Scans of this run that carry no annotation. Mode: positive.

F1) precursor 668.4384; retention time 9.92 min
108.0848 4
115.0720 3
117.0890 3
157.1210 2
347.1966 2
352.2118 2
380.2421 2
381.2290 3
381.7242 2
389.2462 3
409.2665 2
409.7711 2
410.2522 3
424.2573 2
433.2720 2
447.2870 5
475.3158 2
482.3023 2
489.3162 2
491.3107 2
504.3152 2
505.3263 4
506.3341 2
512.3084 2
621.4067 2
623.3834 2
664.4189 3
668.4382 100

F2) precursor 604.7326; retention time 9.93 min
107.9674 4
115.0792 4
132.9899 4
164.9192 3
219.1584 4
220.9986 5
331.2080 5
335.7129 4
342.7096 4
343.2213 6
389.2438 5
390.2576 4
402.2513 4
409.2598 7
429.2730 4
431.2612 7
431.7780 4
433.2743 4
437.1895 3
447.2841 6
489.3141 8
495.2908 3
505.3345 5
549.3423 5
560.6761 5
566.6986 3
604.7298 100

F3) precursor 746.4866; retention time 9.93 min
89.0614 4
117.0880 3
166.0892 3
366.7281 3
374.7328 3
377.2057 3
396.2397 3
396.7353 4
405.2054 3
405.2354 4
410.2481 3
424.2561 3
454.2792 3
468.2946 3
468.7909 3
490.3217 4
521.3128 3
526.3331 3
540.3545 3
563.3604 3
692.4603 3
697.7864 3
698.1222 4
704.6924 5
725.4579 3
740.4598 4
743.5085 3
746.4866 100

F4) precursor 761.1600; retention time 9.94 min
117.0861 4
119.0757 3
151.1133 3
284.8126 3
377.2181 4
388.2368 5
389.2415 4
418.2486 4
431.2704 3
432.2576 3
440.2697 3
447.2808 3
463.2677 3
505.3246 3
540.8398 3
578.3543 3
606.3712 3
607.3757 3
637.3942 3
712.4401 4
712.8078 3
716.7930 4
717.1367 5
755.4434 4
756.5585 3
757.6580 3
759.4771 3
761.1617 100

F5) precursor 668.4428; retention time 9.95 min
117.0913 3
157.1235 2
175.1312 3
233.1734 2
323.1907 2
371.2347 2
373.2366 2
388.2391 2
389.2516 2
391.2214 2
402.2578 2
410.2530 3
431.2643 2
446.2953 2
447.2932 3
453.2748 3
468.2899 2
475.2872 2
505.3225 2
505.3324 2
506.3354 2
526.3319 2
549.3586 2
555.3638 2
621.4096 2
622.4099 2
624.3945 2
668.4414 100

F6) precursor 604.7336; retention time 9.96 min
101.0611 4
184.8891 3
267.1073 4
277.2010 3
313.2004 5
322.1948 4
323.1804 3
331.2027 5
373.2255 4
380.2400 4
389.2481 4
431.2818 7
438.2866 4
453.2788 4
460.8054 4
475.9404 4
518.3376 6
545.3617 5
547.3593 6
563.3747 4
565.8553 4
600.3784 5
601.6243 4
602.5120 4
602.7756 4
602.9805 4
604.7349 100

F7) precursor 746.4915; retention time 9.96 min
133.0846 6
158.1243 3
175.1323 2
233.1753 2
329.1890 2
344.7130 2
367.2190 4
396.2286 3
403.2491 3
447.2888 2
454.2798 2
461.8004 3
504.8318 3
505.3344 3
585.3750 3
621.4020 3
623.4055 2
653.7750 3
679.4644 3
692.1187 4
692.7668 4
697.7805 3
697.8152 3
698.1400 3
699.7764 3
737.4958 2
741.4412 3
746.4907 100

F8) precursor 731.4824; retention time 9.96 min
99.0795 3
103.0715 3
117.0925 3
133.0863 4
175.1308 4
197.1131 3
331.1991 3
337.2086 2
352.2100 3
388.2382 2
410.2507 4
410.7487 2
425.2584 3
439.2683 3
475.2771 3
511.3322 2
651.4360 3
677.7672 3
682.7787 5
683.1140 5
683.4401 3
725.4524 2
727.4628 2
728.4685 3
729.1347 3
729.4936 2
729.8298 2
731.4792 100

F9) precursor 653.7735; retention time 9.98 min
115.0764 2
117.0912 3
186.1243 2
359.2292 2
371.2427 2
375.2319 2
379.2380 2
389.2502 2
405.2465 3
417.2703 2
431.2677 2
438.7829 2
445.2866 2
446.2853 2
447.2905 3
475.3037 2
496.3335 2
503.3100 2
505.3342 4
521.3256 3
533.3573 2
563.3752 2
579.3592 2
612.9066 2
635.4292 2
635.6698 2
651.4315 2
653.7731 100

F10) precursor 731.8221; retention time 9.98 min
89.0604 2
115.0755 2
117.0928 5
133.0848 2
151.0838 2
194.1224 3
375.2386 2
402.7461 3
417.2557 2
419.2626 2
433.2693 2
447.2777 3
465.2710 2
496.3074 2
497.3296 3
526.3316 4
579.3510 2
652.4257 2
653.4222 2
668.4435 2
678.1111 2
684.4544 2
693.4559 3
709.4683 2
711.4693 2
715.4714 2
729.1596 2
731.8206 100

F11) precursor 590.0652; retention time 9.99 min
79.0672 4
117.0913 7
274.1802 3
313.2039 4
332.2157 4
389.2528 9
390.2519 5
405.2380 3
409.2548 3
447.2903 4
448.2937 4
467.3144 4
496.8478 3
505.3311 5
506.3347 8
546.3681 5
563.3690 3
564.3690 3
587.4240 5
590.0644 100

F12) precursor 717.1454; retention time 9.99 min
77.0404 3
133.0859 3
271.1569 3
291.2241 3
347.2073 3
371.2398 3
375.1916 3
388.7532 3
391.2380 3
419.2630 4
447.2910 3
453.2922 4
461.7871 3
505.3004 3
511.3090 5
526.3421 3
584.8940 4
599.3805 3
623.4004 3
662.7711 4
668.1013 5
668.7848 5
697.7910 4
712.4535 3
713.4893 3
714.8165 5
715.4597 3
717.1453 100

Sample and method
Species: Mus musculus
Instrument: maXis
This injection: treatment stage: Pre-treatment; method: C18 reverse phase, positive ESI LC-MS/MS; material: feces; treatment: pHMO in drinking water; time: d0 pre treatment
Tags: Metabolomics
MassIVE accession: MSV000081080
